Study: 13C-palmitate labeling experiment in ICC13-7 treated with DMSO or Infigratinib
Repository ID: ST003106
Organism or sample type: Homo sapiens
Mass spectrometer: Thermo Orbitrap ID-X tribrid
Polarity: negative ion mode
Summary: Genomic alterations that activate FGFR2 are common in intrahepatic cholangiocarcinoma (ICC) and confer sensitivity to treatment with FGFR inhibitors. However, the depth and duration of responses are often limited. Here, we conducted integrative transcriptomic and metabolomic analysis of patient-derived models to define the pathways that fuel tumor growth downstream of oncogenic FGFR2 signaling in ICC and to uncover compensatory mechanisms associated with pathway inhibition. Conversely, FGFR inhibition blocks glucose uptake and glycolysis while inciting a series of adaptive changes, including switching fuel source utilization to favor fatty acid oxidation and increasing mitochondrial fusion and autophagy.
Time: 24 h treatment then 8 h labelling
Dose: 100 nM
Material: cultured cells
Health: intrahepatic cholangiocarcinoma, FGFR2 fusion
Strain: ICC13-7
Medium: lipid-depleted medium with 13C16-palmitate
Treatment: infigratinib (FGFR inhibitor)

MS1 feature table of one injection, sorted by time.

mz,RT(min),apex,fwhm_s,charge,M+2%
209.033,10.64,1.3e5,18,-,-
455.163,10.64,1.3e5,18,1,-
174.060,10.65,1.1e6,10,1,26
155.046,10.65,5.3e5,18,1,3
175.043,10.71,4.1e5,5,-,-
197.078,10.71,2.3e5,5,1,45
157.037,10.73,2.7e5,10,1,4
101.024,10.79,1.6e6,9,1,-
175.064,10.79,1.6e6,13,-,-
222.098,10.79,1.3e6,18,1,-
197.078,10.79,3.5e5,9,1,29
232.051,10.79,3.0e5,18,-,-
393.156,10.79,3.0e5,18,-,-
157.037,10.79,2.7e5,14,1,4
234.048,10.79,2.1e5,18,-,-
395.153,10.79,1.8e5,18,-,-
357.180,10.79,1.7e5,18,-,-
73.030,10.79,1.6e5,18,-,-
146.082,10.80,1.0e6,18,1,-
175.043,10.80,4.0e5,9,-,-
132.900,10.80,1.0e5,14,-,-
180.067,10.86,8.9e5,6,1,1
179.056,10.86,3.4e5,19,1,-
89.025,10.86,2.3e5,19,-,-
157.037,10.86,1.8e5,18,-,-
72.943,10.86,1.5e5,19,-,-
190.094,10.86,1.3e5,6,-,-
196.075,10.88,7.6e5,15,-,-
180.067,10.88,5.4e5,9,1,1
376.118,10.94,7.0e5,19,-,-
216.036,10.94,4.4e5,23,1,34
175.043,10.94,3.2e5,19,-,-
302.055,10.94,3.0e5,19,1,-
190.094,10.94,2.7e5,9,-,-
383.131,10.94,2.1e5,19,-,-
378.125,10.94,1.9e5,19,1,-
367.105,10.94,1.1e5,14,-,-
130.087,10.94,1.0e5,19,-,-
390.134,10.94,9.0e4,19,-,-
98.968,10.94,8.4e4,19,-,-
180.067,10.96,1.4e6,13,1,1
135.895,10.96,2.0e5,14,-,-
247.041,11.02,9.9e5,84,-,-
249.038,11.02,3.5e5,88,1,-
208.935,11.02,1.4e5,29,-,-
89.970,11.02,9.3e4,24,-,-
135.895,11.04,4.4e5,19,-,-
386.103,11.10,4.3e5,29,1,29
136.892,11.12,5.7e5,9,-,-
132.900,11.12,1.3e5,19,-,-
507.180,11.18,2.5e5,19,-,-
106.981,11.18,2.3e5,13,-,-
212.023,11.18,2.2e5,19,-,-
311.045,11.18,2.0e5,19,-,-
175.044,11.19,1.1e5,15,-,-
136.892,11.26,7.1e5,14,-,-
134.895,11.27,1.0e6,15,-,-
175.043,11.27,1.6e5,14,-,-
89.024,11.34,2.2e5,39,-,-
135.895,11.34,1.9e5,39,1,-
123.949,11.34,1.5e5,20,-,-
214.049,11.34,8.4e4,24,-,-
134.895,11.35,8.3e5,14,-,-
149.045,11.35,1.2e5,10,1,-
134.895,11.42,1.6e6,11,1,31
87.973,11.42,4.4e5,25,-,-
94.925,11.42,3.7e5,49,-,-
106.923,11.42,1.1e5,20,-,-
140.976,11.51,7.4e5,20,1,-
92.928,11.51,5.4e5,25,-,-
134.895,11.52,1.4e6,15,1,34
70.946,11.59,9.0e5,44,-,-
89.024,11.59,3.4e5,15,-,-
135.030,11.59,1.3e5,6,-,-
181.072,11.59,1.1e5,6,1,-
140.976,11.67,1.2e6,25,-,-
217.048,11.67,8.8e5,25,1,31
193.979,11.67,4.9e5,30,-,-
106.923,11.67,1.4e5,26,-,-
108.920,11.67,1.1e5,35,-,-
462.989,11.67,9.0e4,34,-,-
181.072,11.67,9.0e4,9,1,-
134.895,11.69,6.6e5,15,-,-
136.892,11.69,3.7e5,29,1,-
245.043,11.75,1.4e6,20,-,-
72.943,11.75,1.2e6,35,-,-
135.030,11.75,1.2e6,10,1,2
134.895,11.75,8.9e5,15,-,-
171.006,11.75,2.7e5,9,-,-
218.033,11.75,2.4e5,29,1,-
74.940,11.75,2.0e5,20,-,-
248.979,11.75,1.8e5,30,-,-
172.036,11.77,1.7e5,10,-,-
195.976,11.83,8.6e5,39,-,-
549.175,11.83,4.7e5,15,-,-
144.970,11.83,4.7e5,40,-,-
89.970,11.83,4.3e5,24,-,-
135.030,11.83,4.1e5,13,1,5
167.021,11.83,1.9e5,10,-,-
301.983,11.83,1.8e5,29,-,-
96.971,11.83,1.6e5,24,-,-
250.976,11.83,1.5e5,29,-,-
130.062,11.83,1.4e5,6,-,-
246.982,11.83,1.1e5,34,-,-
329.483,11.83,1.1e5,15,-,-
78.959,11.83,1.1e5,19,-,-
354.986,11.83,1.0e5,24,-,-
127.943,11.83,1.0e5,35,-,-
128.035,11.83,9.8e4,10,-,-
356.983,11.83,9.2e4,24,-,-
330.481,11.83,8.5e4,25,-,-
135.030,11.85,1.3e5,14,-,-
142.973,11.92,1.4e6,40,-,-
87.973,11.92,8.5e5,29,-,-
197.973,11.92,3.7e5,39,-,-
166.039,11.92,3.6e5,10,-,-
123.949,11.92,3.3e5,18,-,-
125.946,11.92,3.0e5,40,-,-
112.986,11.92,1.4e5,10,-,-
146.867,11.92,1.3e5,10,-,-
117.019,11.93,3.0e5,10,1,-
144.870,11.93,1.3e5,10,-,-
100.040,11.93,9.7e4,14,-,-
166.039,11.99,5.1e5,14,-,-
118.051,11.99,4.1e5,5,-,-
162.843,11.99,1.1e5,13,-,-
125.001,11.99,8.7e4,15,-,-
131.045,11.99,8.6e4,10,-,-
130.062,12.01,1.0e6,13,1,-
118.051,12.01,6.7e5,9,-,-
164.012,12.01,6.3e5,9,-,-
165.040,12.01,2.2e5,9,1,4
166.009,12.01,2.1e5,9,-,-
112.986,12.01,2.0e5,9,-,-
168.036,12.01,1.4e5,14,-,-
164.839,12.01,1.4e5,9,-,-
166.028,12.01,1.2e5,9,-,-
89.024,12.07,1.1e6,23,-,-
159.984,12.07,1.0e6,8,-,-
136.892,12.07,7.3e5,9,-,-
195.051,12.07,5.5e5,8,1,-
381.110,12.07,2.7e5,14,-,-
99.926,12.07,1.2e5,81,-,-
136.892,12.08,1.0e6,14,-,-
144.030,12.08,2.5e5,19,-,-
135.895,12.08,2.3e5,9,-,-
181.966,12.08,1.5e5,9,-,-
125.004,12.08,1.5e5,14,1,-
153.869,12.08,1.2e5,10,-,-
132.900,12.08,1.2e5,9,-,-
137.892,12.08,1.1e5,9,-,-
167.997,12.08,9.9e4,9,-,-
155.866,12.08,9.2e4,9,-,-
119.976,12.14,1.0e6,5,1,4
88.040,12.14,7.3e5,18,-,-
108.012,12.14,6.7e5,5,-,-
367.105,12.14,4.5e5,18,-,-
175.043,12.14,2.3e5,5,-,-
134.895,12.16,1.1e6,18,-,-
128.036,12.16,3.4e5,9,-,-
130.087,12.16,1.3e5,19,-,-
108.012,12.22,1.3e6,8,-,-
98.967,12.22,1.2e6,46,-,-
119.976,12.22,1.0e6,9,1,4
130.051,12.22,3.6e5,15,-,-
171.006,12.22,2.6e5,13,-,-
318.096,12.22,2.4e5,18,-,-
135.895,12.22,1.8e5,13,-,-
82.954,12.22,1.2e5,28,-,-
101.024,12.22,1.1e5,14,1,-
664.117,12.22,8.4e4,14,-,-
100.986,12.22,8.3e4,10,-,-
134.895,12.30,1.1e6,9,-,-
146.065,12.30,1.1e6,10,1,6
325.125,12.30,1.6e5,14,-,-
145.063,12.30,1.5e5,9,-,-
255.233,12.30,1.3e5,167,-,-
127.051,12.31,1.7e6,14,1,-
128.035,12.31,8.1e5,22,1,-
124.007,12.31,7.7e5,14,-,-
134.895,12.31,6.1e5,19,-,-
175.043,12.31,6.0e5,41,-,-
167.044,12.31,3.8e5,23,1,-
168.043,12.31,2.8e5,9,-,-
152.073,12.31,1.3e5,14,-,-
112.052,12.31,1.3e5,18,-,-
173.046,12.31,1.3e5,10,1,-
114.056,12.31,9.3e4,32,-,-
181.039,12.31,8.4e4,10,-,-
146.065,12.38,1.3e6,10,1,5
131.046,12.38,7.5e5,5,-,-
286.060,12.38,5.7e5,23,1,4
313.113,12.38,2.6e5,19,-,-
109.041,12.38,1.2e5,19,1,-
118.051,12.38,1.1e5,19,-,-
146.065,12.39,4.6e5,14,1,14
127.051,12.39,4.2e5,14,1,-
134.895,12.39,3.1e5,14,-,-
152.073,12.39,2.4e5,14,-,-
175.043,12.39,2.2e5,9,-,-
